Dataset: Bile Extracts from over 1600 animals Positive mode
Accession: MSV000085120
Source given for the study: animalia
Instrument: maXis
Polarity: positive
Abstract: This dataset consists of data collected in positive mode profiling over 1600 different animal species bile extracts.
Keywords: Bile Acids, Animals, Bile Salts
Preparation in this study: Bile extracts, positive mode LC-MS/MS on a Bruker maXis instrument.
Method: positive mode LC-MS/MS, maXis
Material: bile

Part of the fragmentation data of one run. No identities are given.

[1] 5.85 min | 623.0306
| m/z | rel. int. |
|---|---|
| 290.927 | 72 |
| 331.953 | 133 |
| 351.962 | 89 |
| 393.968 | 232 |
| 413.974 | 148 |
| 415.974 | 145 |
| 455.988 | 163 |
| 476.000 | 226 |
| 477.990 | 373 |
| 478.979 | 73 |
| 540.006 | 999 |
| 541.007 | 125 |
| 558.018 | 307 |
| 623.033 | 791 |

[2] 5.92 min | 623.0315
| m/z | rel. int. |
|---|---|
| 331.954 | 135 |
| 339.193 | 103 |
| 351.959 | 95 |
| 393.969 | 300 |
| 413.980 | 167 |
| 415.976 | 182 |
| 455.983 | 190 |
| 475.988 | 244 |
| 477.988 | 507 |
| 478.986 | 93 |
| 540.007 | 990 |
| 541.010 | 168 |
| 558.017 | 393 |
| 623.030 | 999 |

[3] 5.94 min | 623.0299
| m/z | rel. int. |
|---|---|
| 289.943 | 102 |
| 323.217 | 87 |
| 331.955 | 86 |
| 351.959 | 109 |
| 393.973 | 247 |
| 413.977 | 144 |
| 415.975 | 129 |
| 455.989 | 228 |
| 475.995 | 233 |
| 477.988 | 463 |
| 540.006 | 999 |
| 541.015 | 163 |
| 558.018 | 355 |
| 623.033 | 905 |

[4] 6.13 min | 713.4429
| m/z | rel. int. |
|---|---|
| 184.072 | 9 |
| 361.231 | 10 |
| 713.444 | 999 |

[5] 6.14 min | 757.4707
| m/z | rel. int. |
|---|---|
| 127.068 | 7 |
| 134.087 | 8 |
| 184.075 | 15 |
| 233.188 | 15 |
| 277.213 | 9 |
| 278.200 | 7 |
| 278.222 | 8 |
| 318.242 | 10 |
| 394.259 | 7 |
| 395.280 | 8 |
| 431.275 | 7 |
| 445.255 | 7 |
| 755.394 | 11 |
| 757.470 | 999 |

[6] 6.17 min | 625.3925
| m/z | rel. int. |
|---|---|
| 184.074 | 33 |
| 293.206 | 51 |
| 321.177 | 53 |
| 331.946 | 34 |
| 393.973 | 47 |
| 415.978 | 33 |
| 476.001 | 37 |
| 477.993 | 70 |
| 540.005 | 171 |
| 541.007 | 40 |
| 558.016 | 77 |
| 622.028 | 999 |
| 623.031 | 309 |
| 625.391 | 736 |

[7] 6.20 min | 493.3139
| m/z | rel. int. |
|---|---|
| 104.107 | 129 |
| 121.107 | 29 |
| 124.999 | 32 |
| 127.036 | 26 |
| 155.063 | 34 |
| 175.017 | 26 |
| 184.071 | 166 |
| 228.065 | 29 |
| 232.089 | 23 |
| 243.114 | 23 |
| 363.183 | 23 |
| 425.286 | 26 |
| 430.262 | 23 |
| 493.313 | 999 |

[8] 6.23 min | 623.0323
| m/z | rel. int. |
|---|---|
| 184.074 | 123 |
| 289.941 | 87 |
| 331.949 | 87 |
| 351.958 | 86 |
| 393.969 | 286 |
| 413.980 | 211 |
| 415.972 | 115 |
| 455.984 | 208 |
| 475.991 | 205 |
| 477.990 | 434 |
| 540.005 | 999 |
| 541.004 | 129 |
| 558.019 | 379 |
| 623.031 | 812 |

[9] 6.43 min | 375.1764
| m/z | rel. int. |
|---|---|
| 107.081 | 37 |
| 121.102 | 82 |
| 135.123 | 46 |
| 152.155 | 42 |
| 159.112 | 78 |
| 161.130 | 44 |
| 184.074 | 39 |
| 233.121 | 44 |
| 233.163 | 43 |
| 253.194 | 37 |
| 341.203 | 48 |
| 373.185 | 38 |
| 373.370 | 40 |
| 375.177 | 999 |

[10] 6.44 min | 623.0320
| m/z | rel. int. |
|---|---|
| 184.074 | 197 |
| 290.925 | 88 |
| 301.143 | 77 |
| 331.948 | 118 |
| 393.968 | 208 |
| 413.976 | 168 |
| 415.970 | 164 |
| 455.985 | 249 |
| 475.993 | 220 |
| 477.991 | 356 |
| 540.005 | 999 |
| 541.014 | 110 |
| 558.018 | 323 |
| 623.032 | 934 |

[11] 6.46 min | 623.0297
| m/z | rel. int. |
|---|---|
| 184.073 | 150 |
| 289.946 | 98 |
| 319.222 | 137 |
| 331.951 | 96 |
| 393.972 | 244 |
| 413.975 | 198 |
| 415.968 | 158 |
| 455.987 | 154 |
| 475.995 | 182 |
| 477.989 | 426 |
| 540.006 | 987 |
| 541.011 | 163 |
| 558.018 | 334 |
| 623.035 | 999 |

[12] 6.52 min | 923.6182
| m/z | rel. int. |
|---|---|
| 323.195 | 284 |
| 324.204 | 54 |
| 341.207 | 999 |
| 342.209 | 203 |
| 343.215 | 38 |
| 364.220 | 41 |
| 922.008 | 33 |

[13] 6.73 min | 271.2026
| m/z | rel. int. |
|---|---|
| 105.069 | 169 |
| 109.065 | 80 |
| 109.101 | 171 |
| 110.100 | 86 |
| 135.082 | 151 |
| 145.102 | 94 |
| 147.084 | 107 |
| 149.099 | 87 |
| 156.097 | 87 |
| 163.113 | 92 |
| 187.112 | 108 |
| 213.123 | 105 |
| 215.140 | 106 |
| 271.201 | 999 |

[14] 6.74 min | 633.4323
| m/z | rel. int. |
|---|---|
| 147.081 | 72 |
| 173.132 | 85 |
| 184.068 | 210 |
| 301.131 | 78 |
| 301.217 | 58 |
| 321.236 | 146 |
| 329.233 | 68 |
| 333.235 | 119 |
| 337.228 | 120 |
| 338.246 | 59 |
| 347.209 | 99 |
| 631.341 | 96 |
| 631.421 | 73 |
| 633.435 | 999 |

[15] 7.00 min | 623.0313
| m/z | rel. int. |
|---|---|
| 287.945 | 81 |
| 289.943 | 85 |
| 331.954 | 135 |
| 351.959 | 153 |
| 393.972 | 220 |
| 413.974 | 216 |
| 415.971 | 138 |
| 455.987 | 241 |
| 475.994 | 234 |
| 477.990 | 480 |
| 540.006 | 999 |
| 541.010 | 131 |
| 558.021 | 299 |
| 623.031 | 945 |

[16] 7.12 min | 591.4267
| m/z | rel. int. |
|---|---|
| 95.089 | 81 |
| 109.070 | 72 |
| 169.080 | 80 |
| 173.125 | 89 |
| 184.071 | 464 |
| 335.246 | 104 |
| 365.256 | 68 |
| 411.363 | 999 |
| 412.363 | 238 |
| 413.362 | 147 |
| 509.279 | 82 |
| 529.283 | 85 |
| 589.339 | 84 |
| 589.428 | 92 |

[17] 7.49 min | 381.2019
| m/z | rel. int. |
|---|---|
| 105.072 | 78 |
| 135.110 | 44 |
| 149.131 | 44 |
| 159.117 | 106 |
| 161.140 | 43 |
| 163.146 | 37 |
| 188.972 | 60 |
| 189.016 | 999 |
| 190.013 | 47 |
| 201.163 | 50 |
| 227.183 | 42 |
| 285.106 | 231 |
| 286.114 | 50 |
| 381.203 | 126 |

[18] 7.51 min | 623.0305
| m/z | rel. int. |
|---|---|
| 184.072 | 168 |
| 287.948 | 99 |
| 331.954 | 152 |
| 353.956 | 91 |
| 393.967 | 274 |
| 413.979 | 160 |
| 415.974 | 207 |
| 455.987 | 252 |
| 475.996 | 282 |
| 477.983 | 375 |
| 540.007 | 990 |
| 541.011 | 139 |
| 558.018 | 471 |
| 623.033 | 999 |

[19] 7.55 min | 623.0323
| m/z | rel. int. |
|---|---|
| 289.942 | 139 |
| 351.957 | 143 |
| 393.973 | 345 |
| 413.969 | 131 |
| 415.971 | 165 |
| 455.986 | 255 |
| 475.993 | 229 |
| 477.992 | 388 |
| 540.006 | 999 |
| 541.005 | 117 |
| 558.016 | 361 |
| 559.015 | 71 |
| 621.423 | 82 |
| 623.029 | 906 |

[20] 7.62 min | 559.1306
| m/z | rel. int. |
|---|---|
| 203.178 | 21 |
| 227.032 | 35 |
| 229.019 | 24 |
| 286.998 | 29 |
| 299.062 | 30 |
| 301.060 | 35 |
| 305.014 | 34 |
| 355.074 | 26 |
| 357.064 | 25 |
| 489.280 | 21 |
| 556.343 | 22 |
| 557.307 | 27 |
| 557.417 | 28 |
| 559.129 | 999 |

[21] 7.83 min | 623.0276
| m/z | rel. int. |
|---|---|
| 289.944 | 116 |
| 331.957 | 118 |
| 351.956 | 123 |
| 393.964 | 240 |
| 413.972 | 178 |
| 415.969 | 167 |
| 455.983 | 114 |
| 475.993 | 295 |
| 477.987 | 383 |
| 539.913 | 109 |
| 540.007 | 999 |
| 541.012 | 134 |
| 558.013 | 258 |
| 623.031 | 949 |

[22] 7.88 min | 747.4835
| m/z | rel. int. |
|---|---|
| 184.071 | 847 |
| 200.946 | 55 |
| 287.128 | 109 |
| 365.285 | 76 |
| 375.285 | 89 |
| 377.290 | 93 |
| 385.148 | 59 |
| 385.233 | 999 |
| 386.231 | 181 |
| 397.190 | 85 |
| 397.234 | 139 |
| 437.296 | 71 |
| 438.309 | 60 |
| 745.471 | 80 |

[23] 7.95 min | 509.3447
| m/z | rel. int. |
|---|---|
| 172.120 | 52 |
| 175.109 | 57 |
| 183.066 | 51 |
| 187.109 | 59 |
| 197.074 | 86 |
| 231.130 | 55 |
| 245.112 | 55 |
| 249.133 | 64 |
| 253.107 | 82 |
| 313.244 | 51 |
| 399.325 | 63 |
| 507.355 | 746 |
| 507.440 | 80 |
| 509.342 | 999 |

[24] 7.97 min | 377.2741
| m/z | rel. int. |
|---|---|
| 95.084 | 37 |
| 109.070 | 29 |
| 148.990 | 104 |
| 149.023 | 999 |
| 150.028 | 140 |
| 164.106 | 25 |
| 167.033 | 45 |
| 203.183 | 28 |
| 258.211 | 33 |
| 320.247 | 32 |
| 347.135 | 24 |
| 375.265 | 42 |
| 375.287 | 61 |
| 375.324 | 63 |

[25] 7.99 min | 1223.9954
| m/z | rel. int. |
|---|---|
| 423.320 | 999 |
| 424.325 | 305 |
| 425.328 | 39 |
| 441.331 | 297 |
| 442.335 | 90 |
| 464.347 | 64 |
| 823.656 | 39 |
| 824.657 | 28 |

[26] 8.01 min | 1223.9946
| m/z | rel. int. |
|---|---|
| 423.322 | 999 |
| 424.322 | 243 |
| 425.319 | 41 |
| 441.333 | 306 |
| 442.335 | 112 |
| 443.343 | 23 |
| 464.303 | 25 |
| 464.345 | 75 |
| 465.353 | 28 |
| 823.651 | 34 |

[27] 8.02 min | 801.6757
| m/z | rel. int. |
|---|---|
| 184.072 | 637 |
| 399.250 | 794 |
| 400.252 | 234 |
| 401.340 | 999 |
| 402.343 | 364 |
| 403.321 | 56 |
| 411.248 | 210 |
| 413.207 | 56 |
| 413.300 | 367 |
| 414.301 | 107 |
| 421.312 | 77 |
| 421.356 | 56 |
| 422.329 | 61 |
| 423.334 | 61 |

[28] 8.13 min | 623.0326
| m/z | rel. int. |
|---|---|
| 291.943 | 83 |
| 331.944 | 129 |
| 351.958 | 120 |
| 393.955 | 187 |
| 413.981 | 155 |
| 415.966 | 143 |
| 455.988 | 228 |
| 475.991 | 181 |
| 477.986 | 319 |
| 540.005 | 999 |
| 541.006 | 118 |
| 558.018 | 302 |
| 621.413 | 145 |
| 623.027 | 861 |

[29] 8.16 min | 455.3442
| m/z | rel. int. |
|---|---|
| 171.005 | 31 |
| 189.014 | 199 |
| 190.012 | 26 |
| 301.141 | 346 |
| 302.146 | 59 |
| 303.152 | 23 |
| 317.212 | 27 |
| 413.186 | 61 |
| 413.263 | 999 |
| 414.268 | 240 |
| 415.276 | 61 |
| 417.315 | 39 |
| 453.344 | 37 |
| 455.344 | 187 |

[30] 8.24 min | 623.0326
| m/z | rel. int. |
|---|---|
| 331.950 | 114 |
| 393.970 | 283 |
| 413.970 | 108 |
| 415.973 | 135 |
| 455.989 | 202 |
| 457.987 | 131 |
| 475.988 | 180 |
| 477.988 | 436 |
| 539.930 | 112 |
| 540.005 | 999 |
| 541.012 | 167 |
| 558.008 | 274 |
| 621.403 | 217 |
| 623.031 | 986 |

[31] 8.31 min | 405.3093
| m/z | rel. int. |
|---|---|
| 124.999 | 55 |
| 149.022 | 999 |
| 150.030 | 53 |
| 161.131 | 41 |
| 163.059 | 43 |
| 165.163 | 40 |
| 167.038 | 58 |
| 184.072 | 270 |
| 191.176 | 50 |
| 264.206 | 43 |
| 264.253 | 86 |
| 403.285 | 70 |
| 403.346 | 62 |
| 405.315 | 236 |

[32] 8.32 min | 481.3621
| m/z | rel. int. |
|---|---|
| 173.136 | 135 |
| 177.088 | 90 |
| 215.145 | 61 |
| 233.149 | 60 |
| 315.155 | 107 |
| 439.292 | 78 |
| 441.211 | 111 |
| 441.297 | 999 |
| 442.254 | 61 |
| 442.301 | 276 |
| 459.327 | 76 |
| 479.284 | 79 |
| 479.355 | 167 |
| 481.359 | 599 |

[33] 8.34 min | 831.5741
| m/z | rel. int. |
|---|---|
| 184.073 | 240 |
| 189.020 | 26 |
| 301.138 | 120 |
| 413.264 | 987 |
| 414.265 | 275 |
| 415.281 | 45 |
| 427.274 | 137 |
| 428.295 | 35 |
| 439.279 | 33 |
| 441.297 | 999 |
| 442.294 | 334 |
| 443.307 | 49 |
| 652.585 | 34 |
| 776.584 | 27 |

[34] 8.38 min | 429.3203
| m/z | rel. int. |
|---|---|
| 159.112 | 756 |
| 161.131 | 275 |
| 163.146 | 364 |
| 173.132 | 384 |
| 175.110 | 698 |
| 199.145 | 410 |
| 253.189 | 327 |
| 257.188 | 316 |
| 301.137 | 307 |
| 393.344 | 279 |
| 395.367 | 332 |
| 411.353 | 541 |
| 413.358 | 545 |
| 427.293 | 999 |

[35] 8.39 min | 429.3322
| m/z | rel. int. |
|---|---|
| 95.087 | 66 |
| 123.114 | 57 |
| 131.086 | 58 |
| 145.100 | 60 |
| 147.115 | 59 |
| 157.098 | 57 |
| 159.117 | 106 |
| 175.112 | 117 |
| 213.159 | 60 |
| 217.157 | 56 |
| 411.358 | 131 |
| 412.359 | 62 |
| 427.271 | 101 |
| 429.330 | 999 |

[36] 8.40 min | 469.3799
| m/z | rel. int. |
|---|---|
| 107.086 | 307 |
| 301.138 | 248 |
| 427.232 | 384 |
| 427.298 | 655 |
| 428.238 | 211 |
| 428.284 | 221 |
| 429.250 | 271 |
| 429.315 | 999 |
| 430.300 | 325 |
| 431.327 | 507 |
| 466.318 | 436 |
| 466.357 | 204 |
| 467.279 | 240 |
| 467.338 | 640 |

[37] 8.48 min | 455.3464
| m/z | rel. int. |
|---|---|
| 184.856 | 87 |
| 184.896 | 96 |
| 189.159 | 79 |
| 199.169 | 70 |
| 201.129 | 91 |
| 351.302 | 86 |
| 413.281 | 85 |
| 415.294 | 126 |
| 415.330 | 70 |
| 417.315 | 203 |
| 453.268 | 87 |
| 453.313 | 159 |
| 453.366 | 189 |
| 455.348 | 999 |

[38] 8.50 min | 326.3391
| m/z | rel. int. |
|---|---|
| 144.137 | 102 |
| 152.071 | 55 |
| 187.226 | 47 |
| 228.230 | 45 |
| 229.235 | 46 |
| 285.268 | 65 |
| 326.337 | 999 |

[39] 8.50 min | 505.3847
| m/z | rel. int. |
|---|---|
| 135.001 | 166 |
| 184.892 | 165 |
| 252.874 | 121 |
| 461.339 | 121 |
| 465.297 | 132 |
| 465.326 | 220 |
| 467.347 | 575 |
| 483.292 | 130 |
| 488.361 | 112 |
| 502.351 | 131 |
| 502.378 | 235 |
| 503.321 | 457 |
| 503.384 | 575 |
| 505.381 | 999 |

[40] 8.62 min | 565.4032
| m/z | rel. int. |
|---|---|
| 225.106 | 242 |
| 226.954 | 100 |
| 227.120 | 59 |
| 267.266 | 57 |
| 281.149 | 97 |
| 311.266 | 75 |
| 495.386 | 53 |
| 499.365 | 54 |
| 562.437 | 55 |
| 562.532 | 72 |
| 563.341 | 131 |
| 563.437 | 350 |
| 563.528 | 98 |
| 565.409 | 999 |

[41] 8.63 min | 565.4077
| m/z | rel. int. |
|---|---|
| 195.099 | 77 |
| 225.106 | 194 |
| 226.954 | 152 |
| 267.270 | 81 |
| 275.109 | 72 |
| 311.193 | 73 |
| 335.251 | 84 |
| 527.326 | 88 |
| 562.450 | 102 |
| 562.525 | 148 |
| 563.329 | 67 |
| 563.429 | 400 |
| 563.526 | 150 |
| 565.415 | 999 |

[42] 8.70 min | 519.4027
| m/z | rel. int. |
|---|---|
| 247.130 | 101 |
| 270.321 | 134 |
| 298.350 | 425 |
| 305.198 | 96 |
| 333.221 | 108 |
| 459.393 | 102 |
| 477.352 | 171 |
| 479.341 | 196 |
| 481.361 | 294 |
| 516.413 | 126 |
| 516.478 | 108 |
| 517.320 | 309 |
| 517.411 | 561 |
| 519.404 | 999 |

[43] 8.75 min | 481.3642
| m/z | rel. int. |
|---|---|
| 109.103 | 23 |
| 184.890 | 26 |
| 226.209 | 39 |
| 241.196 | 21 |
| 254.242 | 25 |
| 282.246 | 25 |
| 441.293 | 35 |
| 443.308 | 43 |
| 443.342 | 29 |
| 478.388 | 52 |
| 479.342 | 71 |
| 479.381 | 67 |
| 479.418 | 43 |
| 481.365 | 999 |

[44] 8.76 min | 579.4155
| m/z | rel. int. |
|---|---|
| 196.097 | 74 |
| 197.077 | 114 |
| 265.154 | 77 |
| 293.214 | 102 |
| 419.318 | 66 |
| 522.368 | 101 |
| 543.439 | 999 |
| 544.444 | 384 |
| 545.452 | 78 |
| 576.417 | 115 |
| 576.458 | 142 |
| 577.336 | 183 |
| 577.403 | 398 |
| 577.447 | 607 |

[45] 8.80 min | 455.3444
| m/z | rel. int. |
|---|---|
| 95.087 | 56 |
| 131.079 | 48 |
| 141.088 | 41 |
| 184.899 | 50 |
| 226.216 | 150 |
| 336.801 | 41 |
| 412.370 | 42 |
| 424.269 | 67 |
| 424.327 | 176 |
| 424.357 | 276 |
| 425.346 | 62 |
| 453.325 | 79 |
| 453.375 | 63 |
| 455.346 | 999 |

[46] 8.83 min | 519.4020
| m/z | rel. int. |
|---|---|
| 195.097 | 178 |
| 264.272 | 167 |
| 270.320 | 345 |
| 298.339 | 213 |
| 333.237 | 228 |
| 439.350 | 422 |
| 445.369 | 159 |
| 475.333 | 174 |
| 477.365 | 209 |
| 479.347 | 169 |
| 481.357 | 479 |
| 516.349 | 370 |
| 517.389 | 811 |
| 517.420 | 999 |

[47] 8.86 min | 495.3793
| m/z | rel. int. |
|---|---|
| 95.082 | 34 |
| 97.091 | 41 |
| 158.965 | 40 |
| 184.885 | 57 |
| 226.947 | 37 |
| 236.244 | 39 |
| 244.841 | 34 |
| 255.142 | 34 |
| 455.327 | 82 |
| 456.317 | 38 |
| 457.349 | 131 |
| 493.350 | 65 |
| 493.385 | 135 |
| 495.382 | 999 |

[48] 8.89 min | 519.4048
| m/z | rel. int. |
|---|---|
| 119.086 | 76 |
| 214.181 | 82 |
| 216.919 | 84 |
| 235.129 | 90 |
| 251.127 | 89 |
| 270.304 | 81 |
| 298.341 | 83 |
| 355.283 | 94 |
| 459.336 | 98 |
| 481.357 | 217 |
| 482.351 | 138 |
| 517.299 | 109 |
| 517.424 | 598 |
| 519.401 | 999 |

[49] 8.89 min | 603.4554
| m/z | rel. int. |
|---|---|
| 184.886 | 68 |
| 191.109 | 69 |
| 291.203 | 107 |
| 293.207 | 75 |
| 333.244 | 79 |
| 337.167 | 74 |
| 349.231 | 165 |
| 375.260 | 75 |
| 569.450 | 73 |
| 600.472 | 81 |
| 601.406 | 289 |
| 601.471 | 419 |
| 601.538 | 278 |
| 603.455 | 999 |

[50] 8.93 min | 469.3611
| m/z | rel. int. |
|---|---|
| 157.028 | 22 |
| 200.952 | 27 |
| 219.160 | 19 |
| 298.801 | 24 |
| 316.162 | 17 |
| 427.283 | 21 |
| 427.390 | 18 |
| 429.306 | 21 |
| 431.318 | 48 |
| 466.443 | 17 |
| 467.343 | 34 |
| 467.372 | 64 |
| 467.438 | 19 |
| 469.361 | 999 |

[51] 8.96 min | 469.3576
| m/z | rel. int. |
|---|---|
| 109.094 | 36 |
| 137.131 | 36 |
| 145.086 | 44 |
| 149.139 | 58 |
| 226.212 | 59 |
| 231.180 | 46 |
| 237.187 | 42 |
| 336.268 | 37 |
| 431.346 | 49 |
| 449.360 | 36 |
| 467.325 | 49 |
| 467.371 | 145 |
| 469.364 | 999 |

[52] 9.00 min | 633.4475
| m/z | rel. int. |
|---|---|
| 158.966 | 37 |
| 226.952 | 45 |
| 321.226 | 33 |
| 333.238 | 850 |
| 334.237 | 180 |
| 335.249 | 41 |
| 349.240 | 35 |
| 517.424 | 41 |
| 630.443 | 33 |
| 630.483 | 38 |
| 630.519 | 50 |
| 631.448 | 121 |
| 631.489 | 168 |
| 633.448 | 999 |

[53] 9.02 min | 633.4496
| m/z | rel. int. |
|---|---|
| 158.959 | 35 |
| 226.945 | 58 |
| 251.158 | 32 |
| 321.185 | 39 |
| 323.214 | 29 |
| 333.236 | 999 |
| 334.243 | 239 |
| 335.240 | 39 |
| 630.409 | 33 |
| 630.491 | 49 |
| 630.523 | 56 |
| 631.425 | 86 |
| 631.476 | 238 |
| 633.451 | 959 |

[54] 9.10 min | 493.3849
| m/z | rel. int. |
|---|---|
| 153.053 | 86 |
| 184.893 | 62 |
| 223.134 | 80 |
| 269.131 | 230 |
| 381.259 | 999 |
| 382.231 | 75 |
| 382.264 | 233 |
| 383.268 | 73 |
| 459.321 | 73 |
| 490.422 | 77 |
| 491.333 | 75 |
| 491.381 | 60 |
| 491.422 | 106 |
| 493.384 | 886 |

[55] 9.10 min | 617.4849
| m/z | rel. int. |
|---|---|
| 226.948 | 123 |
| 319.221 | 118 |
| 323.217 | 176 |
| 324.222 | 94 |
| 337.213 | 101 |
| 351.257 | 263 |
| 539.995 | 112 |
| 546.484 | 117 |
| 559.416 | 98 |
| 583.420 | 96 |
| 614.466 | 119 |
| 614.499 | 128 |
| 615.346 | 163 |
| 615.450 | 999 |

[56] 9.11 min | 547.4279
| m/z | rel. int. |
|---|---|
| 158.975 | 70 |
| 184.882 | 93 |
| 252.876 | 75 |
| 284.825 | 56 |
| 298.341 | 153 |
| 305.207 | 131 |
| 326.310 | 50 |
| 509.384 | 71 |
| 530.483 | 62 |
| 544.268 | 63 |
| 544.409 | 54 |
| 545.420 | 358 |
| 545.464 | 279 |
| 547.430 | 999 |

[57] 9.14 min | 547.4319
| m/z | rel. int. |
|---|---|
| 135.003 | 83 |
| 158.969 | 78 |
| 186.992 | 78 |
| 216.923 | 96 |
| 298.344 | 276 |
| 326.306 | 95 |
| 465.418 | 78 |
| 503.387 | 131 |
| 509.379 | 113 |
| 529.409 | 81 |
| 544.490 | 83 |
| 545.344 | 189 |
| 545.452 | 466 |
| 547.433 | 999 |

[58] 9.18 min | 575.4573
| m/z | rel. int. |
|---|---|
| 95.084 | 74 |
| 211.092 | 73 |
| 262.187 | 95 |
| 318.249 | 69 |
| 319.207 | 107 |
| 319.233 | 126 |
| 320.225 | 103 |
| 383.309 | 85 |
| 473.397 | 69 |
| 543.414 | 73 |
| 572.381 | 87 |
| 572.438 | 109 |
| 573.458 | 617 |
| 575.464 | 999 |

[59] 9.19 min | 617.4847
| m/z | rel. int. |
|---|---|
| 164.921 | 100 |
| 226.943 | 59 |
| 321.207 | 73 |
| 321.237 | 63 |
| 323.176 | 76 |
| 323.218 | 132 |
| 349.228 | 76 |
| 351.241 | 58 |
| 352.232 | 66 |
| 539.999 | 60 |
| 547.418 | 99 |
| 585.465 | 81 |
| 614.474 | 117 |
| 615.485 | 999 |

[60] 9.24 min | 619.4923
| m/z | rel. int. |
|---|---|
| 393.923 | 173 |
| 393.962 | 280 |
| 415.967 | 300 |
| 455.915 | 175 |
| 455.988 | 230 |
| 475.956 | 146 |
| 475.995 | 164 |
| 477.992 | 298 |
| 540.008 | 820 |
| 558.016 | 143 |
| 616.428 | 170 |
| 616.510 | 223 |
| 617.495 | 999 |
| 619.483 | 823 |

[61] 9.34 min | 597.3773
| m/z | rel. int. |
|---|---|
| 158.962 | 59 |
| 200.949 | 94 |
| 226.955 | 110 |
| 299.063 | 58 |
| 525.424 | 999 |
| 526.331 | 72 |
| 526.427 | 383 |
| 527.397 | 94 |
| 561.407 | 106 |
| 562.411 | 61 |
| 563.416 | 100 |
| 594.408 | 91 |
| 595.381 | 80 |
| 595.441 | 229 |

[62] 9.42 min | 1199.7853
| m/z | rel. int. |
|---|---|
| 164.925 | 21 |
| 226.955 | 25 |
| 362.925 | 21 |
| 564.235 | 21 |
| 577.660 | 20 |
| 692.809 | 20 |
| 734.417 | 20 |
| 1197.762 | 86 |
| 1199.780 | 999 |

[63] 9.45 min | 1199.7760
| m/z | rel. int. |
|---|---|
| 216.914 | 23 |
| 226.945 | 21 |
| 415.182 | 21 |
| 619.438 | 21 |
| 675.347 | 22 |
| 1197.658 | 23 |
| 1197.741 | 25 |
| 1199.783 | 999 |

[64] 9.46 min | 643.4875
| m/z | rel. int. |
|---|---|
| 149.094 | 37 |
| 352.256 | 49 |
| 359.227 | 46 |
| 367.283 | 45 |
| 375.249 | 39 |
| 451.305 | 49 |
| 487.225 | 39 |
| 576.461 | 54 |
| 605.492 | 40 |
| 609.469 | 46 |
| 640.497 | 57 |
| 641.476 | 75 |
| 641.520 | 165 |
| 643.492 | 999 |

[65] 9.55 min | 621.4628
| m/z | rel. int. |
|---|---|
| 212.915 | 179 |
| 226.951 | 266 |
| 351.964 | 196 |
| 393.968 | 271 |
| 455.984 | 341 |
| 475.973 | 239 |
| 477.997 | 513 |
| 539.947 | 182 |
| 540.009 | 999 |
| 557.993 | 176 |
| 618.453 | 337 |
| 619.403 | 187 |
| 619.446 | 554 |
| 619.506 | 835 |

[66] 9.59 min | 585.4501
| m/z | rel. int. |
|---|---|
| 111.120 | 56 |
| 112.122 | 51 |
| 142.945 | 53 |
| 158.957 | 94 |
| 184.891 | 58 |
| 216.914 | 62 |
| 243.948 | 65 |
| 256.913 | 51 |
| 451.282 | 178 |
| 529.388 | 110 |
| 530.385 | 65 |
| 583.447 | 79 |
| 583.486 | 91 |
| 585.449 | 999 |

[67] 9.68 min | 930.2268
| m/z | rel. int. |
|---|---|
| 158.963 | 44 |
| 216.922 | 92 |
| 218.919 | 37 |
| 223.062 | 46 |
| 226.949 | 207 |
| 286.012 | 40 |
| 352.903 | 42 |
| 355.067 | 36 |
| 357.066 | 85 |
| 372.098 | 58 |
| 373.097 | 46 |
| 429.087 | 35 |
| 433.089 | 51 |
| 930.214 | 999 |

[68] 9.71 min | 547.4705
| m/z | rel. int. |
|---|---|
| 158.969 | 142 |
| 178.112 | 112 |
| 209.112 | 142 |
| 216.066 | 120 |
| 216.905 | 133 |
| 270.306 | 128 |
| 286.980 | 113 |
| 298.349 | 304 |
| 342.122 | 120 |
| 505.450 | 123 |
| 517.409 | 198 |
| 545.448 | 494 |
| 545.481 | 462 |
| 547.468 | 999 |

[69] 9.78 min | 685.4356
| m/z | rel. int. |
|---|---|
| 685.436 | 999 |

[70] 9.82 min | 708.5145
| m/z | rel. int. |
|---|---|
| 439.191 | 150 |
| 439.217 | 206 |
| 495.261 | 972 |
| 496.266 | 316 |
| 551.331 | 999 |
| 552.307 | 195 |
| 552.341 | 368 |
| 607.335 | 154 |
| 607.392 | 753 |
| 608.398 | 345 |
| 663.431 | 225 |
| 663.460 | 321 |
| 664.464 | 221 |
| 705.540 | 142 |

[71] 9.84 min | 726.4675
| m/z | rel. int. |
|---|---|
| 685.434 | 999 |
| 686.437 | 470 |
| 687.443 | 104 |

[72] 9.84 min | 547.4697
| m/z | rel. int. |
|---|---|
| 119.066 | 81 |
| 193.126 | 71 |
| 252.868 | 79 |
| 275.114 | 78 |
| 298.350 | 110 |
| 405.286 | 69 |
| 503.432 | 80 |
| 544.468 | 149 |
| 545.408 | 79 |
| 545.462 | 248 |
| 547.473 | 999 |

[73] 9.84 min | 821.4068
| m/z | rel. int. |
|---|---|
| 140.070 | 41 |
| 158.096 | 74 |
| 158.964 | 66 |
| 200.955 | 55 |
| 216.913 | 60 |
| 218.930 | 46 |
| 226.948 | 126 |
| 685.295 | 45 |
| 685.438 | 999 |
| 686.335 | 39 |
| 686.433 | 439 |
| 687.438 | 96 |
| 818.596 | 41 |
| 819.506 | 57 |

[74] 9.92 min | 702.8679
| m/z | rel. int. |
|---|---|
| 158.964 | 298 |
| 226.950 | 999 |
| 294.937 | 111 |
| 362.930 | 242 |
| 577.370 | 65 |
| 577.484 | 185 |
| 632.491 | 59 |
| 635.438 | 70 |
| 635.501 | 62 |
| 699.547 | 69 |
| 699.588 | 78 |
| 700.447 | 68 |
| 700.558 | 67 |
| 700.604 | 70 |

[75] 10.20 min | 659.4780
| m/z | rel. int. |
|---|---|
| 158.965 | 51 |
| 216.917 | 79 |
| 226.946 | 63 |
| 301.207 | 93 |
| 589.515 | 58 |
| 591.361 | 80 |
| 591.403 | 52 |
| 591.493 | 999 |
| 592.492 | 309 |
| 593.504 | 69 |
| 657.422 | 60 |
| 657.528 | 155 |
| 657.570 | 127 |
| 659.487 | 149 |

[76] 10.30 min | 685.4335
| m/z | rel. int. |
|---|---|
| 216.912 | 76 |
| 216.926 | 76 |
| 226.954 | 104 |
| 310.880 | 55 |
| 347.191 | 54 |
| 359.025 | 59 |
| 429.075 | 53 |
| 479.302 | 141 |
| 617.521 | 98 |
| 618.505 | 91 |
| 618.544 | 55 |
| 681.527 | 55 |
| 683.460 | 53 |
| 685.434 | 999 |

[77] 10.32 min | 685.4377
| m/z | rel. int. |
|---|---|
| 209.116 | 51 |
| 216.917 | 77 |
| 226.951 | 65 |
| 243.941 | 57 |
| 416.273 | 48 |
| 479.317 | 75 |
| 479.356 | 51 |
| 480.307 | 94 |
| 543.483 | 50 |
| 616.427 | 49 |
| 617.522 | 144 |
| 683.573 | 99 |
| 683.623 | 77 |
| 685.434 | 999 |

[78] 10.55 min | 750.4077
| m/z | rel. int. |
|---|---|
| 134.997 | 59 |
| 158.965 | 64 |
| 226.958 | 66 |
| 270.974 | 62 |
| 479.315 | 38 |
| 693.364 | 50 |
| 709.209 | 51 |
| 709.384 | 999 |
| 710.389 | 495 |
| 711.329 | 168 |
| 711.381 | 662 |
| 712.377 | 189 |
| 713.308 | 43 |
| 748.591 | 36 |

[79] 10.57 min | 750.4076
| m/z | rel. int. |
|---|---|
| 158.962 | 39 |
| 216.919 | 53 |
| 218.926 | 38 |
| 226.940 | 94 |
| 270.976 | 68 |
| 693.360 | 71 |
| 709.276 | 119 |
| 709.380 | 999 |
| 710.380 | 622 |
| 711.248 | 40 |
| 711.384 | 529 |
| 712.388 | 236 |
| 713.341 | 55 |
| 750.413 | 45 |

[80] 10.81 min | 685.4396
| m/z | rel. int. |
|---|---|
| 135.004 | 74 |
| 158.960 | 143 |
| 226.948 | 145 |
| 280.999 | 71 |
| 317.144 | 64 |
| 317.210 | 178 |
| 318.220 | 98 |
| 479.204 | 51 |
| 619.530 | 496 |
| 620.532 | 127 |
| 682.409 | 57 |
| 683.507 | 76 |
| 683.580 | 62 |
| 685.436 | 999 |

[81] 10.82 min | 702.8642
| m/z | rel. int. |
|---|---|
| 154.159 | 34 |
| 158.965 | 379 |
| 224.979 | 34 |
| 226.892 | 52 |
| 226.950 | 999 |
| 227.959 | 37 |
| 275.929 | 40 |
| 294.936 | 50 |
| 319.196 | 40 |
| 319.227 | 38 |
| 362.926 | 76 |
| 430.937 | 39 |
| 497.355 | 34 |
| 498.874 | 34 |

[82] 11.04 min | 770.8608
| m/z | rel. int. |
|---|---|
| 142.941 | 35 |
| 158.963 | 223 |
| 175.036 | 35 |
| 226.888 | 46 |
| 226.952 | 999 |
| 227.958 | 149 |
| 228.951 | 54 |
| 294.937 | 100 |
| 333.147 | 35 |
| 362.922 | 220 |
| 430.860 | 40 |
| 430.899 | 60 |
| 633.524 | 56 |
| 735.569 | 40 |

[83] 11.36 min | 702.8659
| m/z | rel. int. |
|---|---|
| 154.068 | 24 |
| 156.987 | 46 |
| 158.918 | 25 |
| 158.964 | 286 |
| 162.042 | 43 |
| 200.949 | 42 |
| 226.884 | 28 |
| 226.952 | 999 |
| 227.957 | 47 |
| 292.969 | 28 |
| 294.941 | 117 |
| 337.158 | 26 |
| 362.925 | 87 |
| 365.013 | 31 |

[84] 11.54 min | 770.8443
| m/z | rel. int. |
|---|---|
| 158.963 | 300 |
| 162.065 | 45 |
| 226.947 | 999 |
| 227.964 | 46 |
| 228.953 | 51 |
| 294.939 | 83 |
| 299.111 | 65 |
| 362.892 | 108 |
| 362.923 | 242 |
| 363.925 | 40 |
| 430.909 | 114 |
| 496.985 | 40 |
| 702.650 | 44 |
| 706.623 | 54 |

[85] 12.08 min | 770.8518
| m/z | rel. int. |
|---|---|
| 158.962 | 134 |
| 226.951 | 999 |
| 294.940 | 91 |
| 362.926 | 109 |
| 430.916 | 56 |

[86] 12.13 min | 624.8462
| m/z | rel. int. |
|---|---|
| 135.001 | 72 |
| 158.962 | 258 |
| 200.947 | 101 |
| 216.923 | 206 |
| 226.950 | 378 |
| 288.148 | 54 |
| 324.893 | 60 |
| 413.971 | 97 |
| 415.973 | 58 |
| 493.988 | 59 |
| 539.962 | 89 |
| 540.005 | 224 |
| 622.021 | 999 |
| 623.045 | 195 |

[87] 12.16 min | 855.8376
| m/z | rel. int. |
|---|---|
| 158.950 | 120 |
| 158.962 | 108 |
| 216.919 | 60 |
| 226.952 | 999 |
| 242.936 | 54 |
| 243.915 | 89 |
| 243.946 | 188 |
| 294.937 | 100 |
| 310.934 | 68 |
| 311.917 | 71 |
| 362.929 | 67 |
| 379.914 | 79 |
| 430.906 | 69 |
| 447.907 | 102 |

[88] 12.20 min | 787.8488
| m/z | rel. int. |
|---|---|
| 107.964 | 67 |
| 120.967 | 53 |
| 158.960 | 182 |
| 184.072 | 618 |
| 226.949 | 999 |
| 227.947 | 91 |
| 243.938 | 279 |
| 336.934 | 135 |
| 362.926 | 182 |
| 363.922 | 59 |
| 378.908 | 60 |
| 379.916 | 93 |
| 430.916 | 121 |
| 447.898 | 51 |

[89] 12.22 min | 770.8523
| m/z | rel. int. |
|---|---|
| 158.964 | 180 |
| 226.950 | 999 |
| 227.955 | 50 |
| 294.937 | 63 |
| 362.925 | 208 |
| 430.904 | 95 |
| 498.902 | 26 |

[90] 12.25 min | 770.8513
| m/z | rel. int. |
|---|---|
| 158.963 | 173 |
| 226.863 | 26 |
| 226.950 | 999 |
| 227.953 | 30 |
| 294.934 | 56 |
| 362.923 | 169 |
| 430.906 | 105 |
| 498.894 | 21 |
| 566.897 | 24 |

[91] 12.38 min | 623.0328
| m/z | rel. int. |
|---|---|
| 289.943 | 98 |
| 331.956 | 186 |
| 351.962 | 94 |
| 393.970 | 251 |
| 413.981 | 113 |
| 415.974 | 127 |
| 455.990 | 171 |
| 475.985 | 157 |
| 477.985 | 357 |
| 478.985 | 63 |
| 540.007 | 999 |
| 541.004 | 167 |
| 558.018 | 300 |
| 623.034 | 828 |
